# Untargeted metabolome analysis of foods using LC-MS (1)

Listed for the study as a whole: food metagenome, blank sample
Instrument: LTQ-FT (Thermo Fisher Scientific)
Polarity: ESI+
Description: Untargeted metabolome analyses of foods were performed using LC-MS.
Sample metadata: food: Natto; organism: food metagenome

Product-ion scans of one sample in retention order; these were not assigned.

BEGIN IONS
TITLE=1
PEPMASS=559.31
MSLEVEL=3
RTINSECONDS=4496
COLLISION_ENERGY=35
460.2036 100
347.2290 11
531.4781 5
329.1163 4
442.2059 4
541.3280 2
END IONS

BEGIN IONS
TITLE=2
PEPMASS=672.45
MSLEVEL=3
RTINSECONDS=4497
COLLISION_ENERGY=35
559.3553 100
460.3360 9
644.1860 5
347.0201 3
329.4022 2
531.2603 2
END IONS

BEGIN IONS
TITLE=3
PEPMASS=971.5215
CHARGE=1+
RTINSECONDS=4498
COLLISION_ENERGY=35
691.0350 100
884.8243 92
895.7869 68
822.0892 52
917.5330 43
906.3741 39
758.8380 25
894.8991 25
719.0542 23
851.1451 23
412.4066 22
681.6565 17
617.2275 16
457.4980 15
879.4699 15
825.3492 14
590.5921 14
398.3417 13
963.5834 12
952.7575 11
809.5936 10
469.2780 9
570.3097 9
838.8610 9
304.3389 9
856.6116 8
495.2700 8
791.7320 7
762.4776 7
514.3328 7
613.2090 7
444.3302 6
667.1176 6
423.4755 6
670.4661 4
END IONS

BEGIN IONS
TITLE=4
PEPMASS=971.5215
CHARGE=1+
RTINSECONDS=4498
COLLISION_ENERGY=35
878.0960 100
775.5481 80
901.2814 63
582.2797 60
956.1266 58
659.1721 56
640.2565 54
928.8150 53
764.6945 51
576.6818 48
744.4579 48
859.6857 46
502.4202 45
930.0511 44
789.7940 44
893.8022 44
678.4094 43
538.1754 41
682.5225 41
871.8774 39
755.5356 37
765.7298 34
869.6003 34
822.3199 34
865.4612 33
673.8802 33
947.4401 31
825.6441 31
708.1992 30
861.2072 30
663.0927 28
812.7396 28
581.3091 27
406.6863 27
776.6293 27
834.5445 27
END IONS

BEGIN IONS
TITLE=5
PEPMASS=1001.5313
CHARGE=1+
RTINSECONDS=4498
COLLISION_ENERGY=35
318.1722 100
888.7793 49
945.3588 47
755.4191 42
964.6893 38
958.5435 32
881.4263 23
910.2766 22
870.8666 22
750.5015 18
898.3265 12
903.5032 10
END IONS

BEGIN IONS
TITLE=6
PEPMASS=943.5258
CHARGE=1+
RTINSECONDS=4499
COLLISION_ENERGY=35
925.5285 100
754.3524 62
924.6686 52
660.1450 50
599.5743 48
868.9492 44
621.4719 43
642.5579 42
888.1208 42
797.4759 41
767.1160 40
618.7133 35
777.5919 35
908.5743 34
853.0139 34
865.5180 33
583.1926 33
566.7324 33
800.4144 31
527.6058 31
702.5064 30
863.6995 30
478.7391 29
899.6725 29
778.5482 28
762.6330 26
643.4371 26
625.1472 26
715.8062 25
579.9084 23
431.4871 23
697.3007 20
718.8337 19
799.4609 18
784.9147 18
456.4591 18
END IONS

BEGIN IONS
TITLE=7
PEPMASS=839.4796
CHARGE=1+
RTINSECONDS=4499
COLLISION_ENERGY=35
751.8397 100
577.8755 87
722.8970 87
802.8260 85
821.3600 62
677.3778 59
559.6486 49
693.3102 47
613.5112 42
579.4932 42
807.1329 31
482.1400 28
678.5155 26
491.4840 24
556.3184 21
709.2766 19
794.5988 18
710.2507 18
472.3880 17
680.2629 16
452.8097 16
787.7597 15
797.3938 14
572.8531 10
593.4523 9
END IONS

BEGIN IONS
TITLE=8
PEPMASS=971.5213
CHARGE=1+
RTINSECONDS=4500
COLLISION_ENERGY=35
937.9771 100
865.3826 87
952.0945 50
958.5389 42
405.6924 37
890.6717 32
916.3779 25
953.6799 24
743.7549 22
467.7391 22
804.7052 20
947.9597 20
882.7252 18
856.6482 18
833.0071 17
952.7504 16
825.4249 15
782.7303 15
759.4710 14
747.8384 14
896.7272 14
923.9653 13
741.2100 13
581.4181 13
934.7610 13
521.5469 12
695.6130 12
895.8416 10
670.3723 10
583.7319 10
677.4587 10
808.6896 9
928.1417 9
567.8907 9
571.2316 8
451.8225 8
END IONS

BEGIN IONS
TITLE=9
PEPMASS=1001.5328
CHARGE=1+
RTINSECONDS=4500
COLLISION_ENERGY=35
863.4109 100
957.5546 85
964.4690 68
982.8699 66
983.6396 65
908.4668 49
911.1497 46
480.2158 45
967.4861 39
870.6083 39
574.7047 36
563.0511 34
797.6486 32
909.6201 31
718.5527 28
825.2953 27
424.4531 26
772.6899 24
375.0247 22
895.6860 21
938.9331 19
381.3160 15
429.2751 13
954.6958 12
END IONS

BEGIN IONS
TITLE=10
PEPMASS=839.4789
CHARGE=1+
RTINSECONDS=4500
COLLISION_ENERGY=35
677.3986 100
821.1790 58
613.5099 55
787.8493 35
660.5101 31
794.4029 28
464.7109 27
759.8212 25
662.7870 24
807.9455 24
567.6456 23
829.7427 22
823.5721 22
707.3428 19
519.4915 18
765.7852 18
507.5447 18
743.7484 17
802.4539 17
799.7062 16
749.5347 16
701.8586 15
669.3006 14
773.2105 14
720.4399 14
680.6929 14
693.8536 13
713.3104 12
461.7346 11
532.5963 11
429.3757 11
368.9911 11
725.6970 10
779.3798 9
693.0815 9
594.9821 9
END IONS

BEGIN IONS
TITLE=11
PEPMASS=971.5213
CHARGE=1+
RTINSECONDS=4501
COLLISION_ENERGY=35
954.7264 100
875.8348 76
784.4395 59
859.5913 59
957.4476 58
866.9438 51
951.9399 50
959.6040 42
748.3766 35
722.2945 33
841.9378 30
513.9047 29
758.5859 28
890.0595 28
909.5399 26
624.3092 25
900.7936 25
507.3981 24
688.3243 21
805.5651 21
544.3705 20
894.4709 19
873.5533 18
538.4488 18
935.4843 17
745.9123 16
540.3937 15
895.3255 15
792.4192 13
726.4859 13
760.7639 13
838.4677 12
840.6060 10
803.5107 10
813.7560 9
601.8324 8
END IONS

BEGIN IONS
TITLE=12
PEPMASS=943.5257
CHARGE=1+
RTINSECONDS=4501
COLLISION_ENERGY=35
797.3356 100
924.0419 77
753.2147 61
749.8071 46
907.1303 43
898.9715 38
795.4276 32
925.6091 31
778.6718 26
379.3291 25
617.3043 20
915.5461 18
737.2935 17
426.0449 16
814.8699 15
872.8911 14
766.6734 14
812.7296 13
837.6144 13
881.5964 12
604.2480 12
618.6547 12
523.5693 11
894.4371 11
827.5477 10
701.3102 10
767.6660 10
698.5040 10
369.2762 9
586.0160 9
708.4746 8
730.7918 8
809.8054 8
785.0562 8
592.5296 7
758.3105 7
END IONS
